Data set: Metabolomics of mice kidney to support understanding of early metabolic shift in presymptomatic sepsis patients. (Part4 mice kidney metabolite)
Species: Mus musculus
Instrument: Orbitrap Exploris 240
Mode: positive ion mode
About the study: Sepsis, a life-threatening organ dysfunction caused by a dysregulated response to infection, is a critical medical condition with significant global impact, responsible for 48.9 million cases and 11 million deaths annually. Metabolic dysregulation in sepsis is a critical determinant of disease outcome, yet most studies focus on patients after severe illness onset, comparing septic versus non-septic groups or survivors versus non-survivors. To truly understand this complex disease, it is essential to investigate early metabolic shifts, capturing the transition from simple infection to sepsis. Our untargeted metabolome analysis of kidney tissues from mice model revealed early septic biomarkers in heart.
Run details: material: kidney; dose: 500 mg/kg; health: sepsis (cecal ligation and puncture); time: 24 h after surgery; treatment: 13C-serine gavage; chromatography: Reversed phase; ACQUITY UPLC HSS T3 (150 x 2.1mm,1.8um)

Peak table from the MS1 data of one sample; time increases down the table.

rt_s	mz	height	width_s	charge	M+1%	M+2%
421	627.350	1.4e6	4	-	-	-
421	113.060	1.2e6	3	-	-	-
421	318.181	1.0e6	3	-	-	-
421	423.275	6.8e5	3	-	-	-
421	227.212	6.5e5	3	-	-	-
421	219.123	5.7e5	3	-	-	-
421	724.545	4.1e5	3	-	-	-
421	589.826	3.7e5	3	-	-	-
421	197.078	3.4e5	3	-	-	-
421	522.793	3.3e5	4	3	60	-
421	648.370	2.8e5	3	-	-	-
421	317.125	2.6e5	5	-	-	-
421	417.271	2.5e5	3	-	-	-
421	845.133	2.3e5	3	-	-	-
421	84.960	2.2e5	107	-	-	-
421	845.298	1.8e5	3	-	-	-
421	789.436	1.4e5	3	-	-	-
422	783.434	8.6e5	4	2	148	-
422	626.949	8.0e5	4	-	-	-
422	627.551	6.4e5	4	-	-	-
422	563.810	6.4e5	3	-	-	-
422	585.373	5.4e5	3	-	-	-
422	627.751	4.5e5	3	-	-	-
422	801.075	4.0e5	3	3	89	-
422	762.414	3.2e5	5	-	-	-
422	823.939	3.0e5	3	-	-	-
422	522.960	3.0e5	3	-	-	-
422	747.220	2.9e5	3	-	-	-
422	802.811	2.6e5	3	-	-	-
422	756.449	2.5e5	3	-	-	-
422	753.402	1.6e5	5	-	-	-
422	789.179	1.4e5	3	-	-	-
422	299.140	9.8e5	3	-	-	-
422	376.225	9.4e5	7	-	-	-
422	787.189	9.4e5	3	2	54	-
422	445.288	8.1e5	3	2	39	-
422	778.430	4.3e5	3	3	126	-
422	364.223	3.2e5	6	-	-	-
422	398.208	3.0e5	3	-	-	-
422	630.555	2.9e5	3	-	-	-
